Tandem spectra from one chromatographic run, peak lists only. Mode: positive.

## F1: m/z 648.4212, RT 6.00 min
#Product m/z|Intensity
102.073|0.356
113.064|0.046
117.097|0.041
124.087|0.318
131.076|0.064
133.093|1.000
134.096|0.058
144.084|0.221
146.101|0.224
155.106|0.173
166.098|0.134
168.115|0.076
175.105|0.067
177.121|0.672
178.123|0.057
188.112|0.091
190.129|0.045
199.105|0.033
199.135|0.049
210.126|0.053
221.149|0.127
287.160|0.034
349.201|0.035
393.227|0.042
437.259|0.056
481.285|0.038
525.312|0.036
569.342|0.040
613.368|0.042

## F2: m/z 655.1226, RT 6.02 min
#Product m/z|Intensity
102.064|0.467
111.069|0.051
113.056|0.035
117.087|0.057
124.076|0.391
131.066|0.057
133.081|1.000
134.084|0.054
144.072|0.065
146.088|0.287
155.094|0.168
159.096|0.033
166.084|0.054
168.100|0.097
175.089|0.050
177.105|0.579
178.109|0.042
188.096|0.042
190.113|0.036
199.117|0.050
221.130|0.079

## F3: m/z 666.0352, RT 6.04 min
#Product m/z|Intensity
102.049|0.482
113.040|0.031
117.070|0.073
124.058|0.494
131.046|0.044
133.062|1.000
134.065|0.056
144.051|0.063
146.068|0.253
155.071|0.205
166.061|0.040
168.076|0.064
175.065|0.057
177.080|0.475
178.084|0.047
188.069|0.033
199.089|0.041
221.098|0.074

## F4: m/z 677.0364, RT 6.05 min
#Product m/z|Intensity
102.049|0.373
111.053|0.031
117.070|0.052
124.059|0.362
131.046|0.053
133.063|1.000
134.065|0.051
144.051|0.069
146.068|0.260
155.071|0.194
166.060|0.059
168.077|0.092
175.065|0.049
177.081|0.471
178.084|0.052
190.085|0.032
199.089|0.056
221.099|0.084

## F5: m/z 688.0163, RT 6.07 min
#Product m/z|Intensity
102.045|0.388
113.035|0.037
117.065|0.052
124.054|0.415
131.041|0.050
133.057|1.000
134.060|0.053
144.045|0.051
146.062|0.240
155.065|0.175
159.066|0.032
166.054|0.060
168.070|0.067
175.059|0.053
177.074|0.482
178.076|0.038
188.062|0.039
199.082|0.041
221.090|0.115

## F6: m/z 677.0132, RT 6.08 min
#Product m/z|Intensity
102.045|0.613
111.048|0.052
113.035|0.059
117.065|0.126
124.054|0.526
131.042|0.059
133.057|1.000
134.060|0.064
136.046|0.032
137.034|0.030
146.061|0.308
155.065|0.245
157.054|0.033
159.067|0.075
164.070|0.042
166.053|0.050
168.071|0.044
173.054|0.031
175.058|0.071
177.074|0.569
178.077|0.048
199.083|0.056
221.089|0.100

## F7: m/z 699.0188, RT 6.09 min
#Product m/z|Intensity
102.045|0.428
111.048|0.047
113.036|0.032
117.065|0.065
124.053|0.414
131.040|0.047
133.057|1.000
134.060|0.048
144.044|0.045
146.061|0.273
155.064|0.195
166.053|0.030
168.069|0.070
175.057|0.050
177.073|0.473
178.076|0.047
190.077|0.038
199.080|0.031
221.089|0.099

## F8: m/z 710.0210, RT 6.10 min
#Product m/z|Intensity
102.045|0.388
115.050|0.033
117.065|0.055
124.053|0.397
131.040|0.059
133.056|1.000
134.059|0.061
144.045|0.046
146.061|0.278
155.064|0.187
159.065|0.034
166.053|0.041
168.069|0.067
175.057|0.072
177.073|0.545
178.076|0.042
190.077|0.030
199.081|0.053
221.089|0.104

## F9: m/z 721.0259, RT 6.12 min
#Product m/z|Intensity
102.045|0.358
113.035|0.030
115.049|0.035
117.065|0.056
124.053|0.348
131.040|0.057
133.056|1.000
134.060|0.051
144.045|0.049
146.061|0.219
155.065|0.142
159.066|0.031
166.052|0.034
168.069|0.057
175.057|0.047
177.073|0.415
178.076|0.033
199.081|0.035
221.089|0.086

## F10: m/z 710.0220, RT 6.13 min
#Product m/z|Intensity
102.045|0.533
111.048|0.048
113.034|0.037
115.050|0.040
117.065|0.076
124.053|0.563
131.041|0.096
133.056|1.000
134.059|0.100
146.060|0.301
155.064|0.243
159.065|0.036
168.069|0.101
175.057|0.080
177.072|0.490
178.076|0.034
190.077|0.048
199.080|0.049
221.088|0.086

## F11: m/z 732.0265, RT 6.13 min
#Product m/z|Intensity
102.045|0.417
111.048|0.034
113.034|0.046
117.065|0.051
124.053|0.376
131.040|0.061
133.056|1.000
134.059|0.052
144.044|0.050
146.061|0.243
155.064|0.187
159.065|0.034
166.052|0.035
168.069|0.089
175.057|0.062
177.073|0.504
178.076|0.044
199.080|0.050
219.072|0.032
221.088|0.108
265.104|0.030

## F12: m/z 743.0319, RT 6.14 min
#Product m/z|Intensity
102.045|0.396
113.034|0.033
117.064|0.064
124.053|0.390
131.040|0.055
133.056|1.000
134.059|0.054
144.045|0.038
146.061|0.233
155.064|0.191
159.065|0.037
166.052|0.043
168.069|0.073
175.056|0.053
177.072|0.481
178.075|0.043
199.079|0.065
221.088|0.099
265.105|0.037

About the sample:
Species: Homo sapiens
Instrument: maXis
Sample: material: gastrointestinal mucosal biopsy or stool; method: aqueous extract, maXis
Title: Human dataset
